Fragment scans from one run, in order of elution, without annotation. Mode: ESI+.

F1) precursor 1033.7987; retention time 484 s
643.5270 [100] / 1033.7994 [53] / 413.2658 [30]

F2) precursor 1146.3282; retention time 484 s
1146.3326 [100] / 371.1041 [12] / 429.0912 [11] / 355.0721 [10] / 1111.3049 [9] / 823.6634 [7] /
445.1206 [6] / 835.6700 [5] / 1111.2765 [5] / 281.0509 [4]

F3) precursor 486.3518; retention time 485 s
88.1121 [100] / 426.3127 [42]

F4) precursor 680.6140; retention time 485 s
663.4493 [100] / 607.3892 [30] / 551.3276 [18] / 495.2626 [18] / 59.0624 [6]

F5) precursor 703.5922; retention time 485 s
184.0732 [100] / 643.5168 [82] / 369.3485 [68] / 685.5710 [59] / 59.0602 [27] / 313.1659 [15] /
311.1934 [15] / 335.2187 [5] / 59.0695 [4]

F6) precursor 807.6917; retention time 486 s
807.6870 [100] / 748.6190 [16] / 184.0730 [13] / 624.6224 [5] / 185.0783 [2] / 748.5472 [1] /
772.6562 [1] / 666.5925 [1] / 747.5217 [1] / 624.5048 [1]

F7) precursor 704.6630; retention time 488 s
704.6642 [100] / 59.0620 [8] / 184.0728 [5] / 687.5714 [4] / 317.2119 [3] / 369.3493 [3] /
370.3612 [3] / 313.1701 [2] / 686.5466 [2] / 687.4641 [2]

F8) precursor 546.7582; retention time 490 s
529.4683 [100] / 259.1728 [12] / 221.1083 [11] / 529.3627 [6] / 276.1732 [4]

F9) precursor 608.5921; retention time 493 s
590.5880 [100] / 608.5966 [28] / 250.2532 [17] / 264.2687 [14] / 572.5768 [8] / 236.2353 [8]

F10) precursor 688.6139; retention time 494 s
688.6199 [100] / 503.3077 [10] / 341.3044 [4] / 133.0857 [3] / 389.3399 [2] / 177.1129 [1] /
671.4969 [1] / 671.5587 [1] / 459.2793 [1] / 309.1867 [1]

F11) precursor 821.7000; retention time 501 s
821.7075 [100] / 762.6366 [16] / 638.6390 [6] / 762.5755 [2] / 763.6190 [1] / 632.6441 [1] /
614.6315 [1]

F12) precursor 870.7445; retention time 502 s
870.7457 [100] / 812.6196 [14] / 794.6890 [11] / 184.0722 [9] / 632.6419 [8] / 783.5724 [5] /
811.5728 [5] / 838.6796 [4] / 837.6904 [4] / 812.6871 [3]

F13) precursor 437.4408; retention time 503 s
392.2872 [100] / 88.1131 [88] / 437.4464 [78] / 149.0237 [71] / 150.0251 [35] / 167.0340 [17] /
350.3395 [14] / 256.9665 [13] / 391.2883 [12] / 377.2026 [11]

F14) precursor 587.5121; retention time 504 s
587.5099 [100] / 59.0630 [38] / 552.5033 [25] / 264.2717 [23] / 413.2645 [21] / 265.2708 [18] /
429.2329 [9] / 313.2737 [9] / 430.3785 [7] / 552.2825 [6]

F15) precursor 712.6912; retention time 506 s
712.6864 [100] / 439.3471 [10] / 88.1119 [8] / 59.0641 [7] / 579.5381 [5] / 694.6779 [4] /
89.1126 [3] / 467.3827 [3] / 344.2535 [3] / 370.3562 [2]

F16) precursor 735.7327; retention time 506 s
735.7329 [100] / 88.1129 [31] / 630.6190 [20] / 648.6263 [9] / 264.2693 [4] / 612.6044 [2]

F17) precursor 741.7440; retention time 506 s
741.7380 [100] / 654.6373 [44] / 696.6398 [33] / 88.1129 [25] / 654.6609 [17] / 636.6299 [15] /
724.5347 [15] / 632.6262 [15] / 282.2707 [11] / 351.3419 [10]

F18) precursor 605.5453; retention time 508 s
605.5473 [100] / 587.5985 [7] / 264.2678 [7] / 265.2694 [6] / 279.1138 [4] / 283.2858 [2] /
335.1692 [2] / 383.3078 [1] / 250.2543 [1] / 236.2359 [1]

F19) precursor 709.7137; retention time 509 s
709.7089 [100] / 88.1127 [20] / 604.5981 [13] / 604.6343 [5] / 425.3277 [4] / 649.5519 [4] /
664.5013 [3] / 496.2516 [2] / 264.2683 [2] / 341.2257 [2]

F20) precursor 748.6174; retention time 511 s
631.6235 [100] / 649.6298 [25] / 630.6125 [16] / 263.2560 [14] / 649.6547 [11] / 262.2526 [11] /
630.6349 [10] / 648.6398 [9] / 281.2659 [8] / 607.5598 [8]

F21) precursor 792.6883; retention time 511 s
792.6765 [100] / 493.3860 [10] / 519.4053 [10] / 88.1128 [9] / 577.5196 [6] / 491.3736 [4] /
495.3984 [3] / 603.5421 [2] / 184.0725 [2] / 775.6564 [2]

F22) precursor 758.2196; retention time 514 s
758.2221 [100] / 281.0514 [20] / 503.1081 [15] / 429.0893 [11] / 341.0187 [9] / 415.0371 [6] /
355.0706 [6] / 221.0844 [4] / 147.0658 [2] / 207.0321 [2]

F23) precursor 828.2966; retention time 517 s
828.2949 [100] / 769.4789 [67] / 184.0737 [65] / 645.4885 [55] / 687.6232 [28] / 577.5221 [27] /
88.1134 [26] / 768.5975 [17] / 811.6486 [15] / 555.4012 [14]

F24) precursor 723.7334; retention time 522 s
723.7338 [100] / 370.3558 [81] / 369.3521 [59] / 88.1135 [31] / 618.6187 [16] / 688.5790 [11] /
663.4529 [6] / 636.6291 [6] / 706.5034 [5] / 319.2265 [4]

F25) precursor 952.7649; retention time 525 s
952.7599 [100] / 575.5035 [27] / 917.7233 [7] / 679.4929 [5] / 661.4822 [4] / 655.4943 [2] /
637.4777 [2] / 935.7305 [2] / 899.7186 [2] / 916.7194 [1]

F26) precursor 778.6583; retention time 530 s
778.6561 [100] / 743.6226 [70] / 473.3297 [17] / 221.0485 [10] / 551.5056 [8] / 425.3268 [7] /
761.6395 [6] / 725.6160 [6] / 461.2901 [4] / 713.5761 [3]

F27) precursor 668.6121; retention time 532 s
633.5821 [100] / 668.6209 [57] / 369.3357 [36] / 339.2903 [32] / 651.5939 [12] / 367.3239 [9] /
395.3472 [6] / 313.2758 [6] / 341.2993 [5] / 423.3815 [4]

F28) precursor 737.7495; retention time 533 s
737.7497 [100] / 88.1135 [34] / 632.6325 [24] / 650.6450 [9] / 264.2690 [4] / 614.6205 [2] /
702.5760 [1]

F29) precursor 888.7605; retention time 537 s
853.7264 [100] / 888.7579 [86] / 573.4868 [11] / 575.5021 [11] / 597.4836 [10] / 599.5039 [9] /
571.4694 [5] / 835.7158 [5]

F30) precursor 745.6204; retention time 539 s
745.6185 [100] / 59.0632 [6] / 184.0715 [5] / 424.3896 [4] / 685.4316 [3] / 687.6382 [3] /
685.4465 [3] / 728.6064 [3] / 59.0719 [2] / 370.3736 [2]

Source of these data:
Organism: Rattus norvegicus
Run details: treatment: untrained control; material: plasma; strain: low responder to training (LRT); sex: Female; method: RP LC-QTOF; time: 106 week of age
Project: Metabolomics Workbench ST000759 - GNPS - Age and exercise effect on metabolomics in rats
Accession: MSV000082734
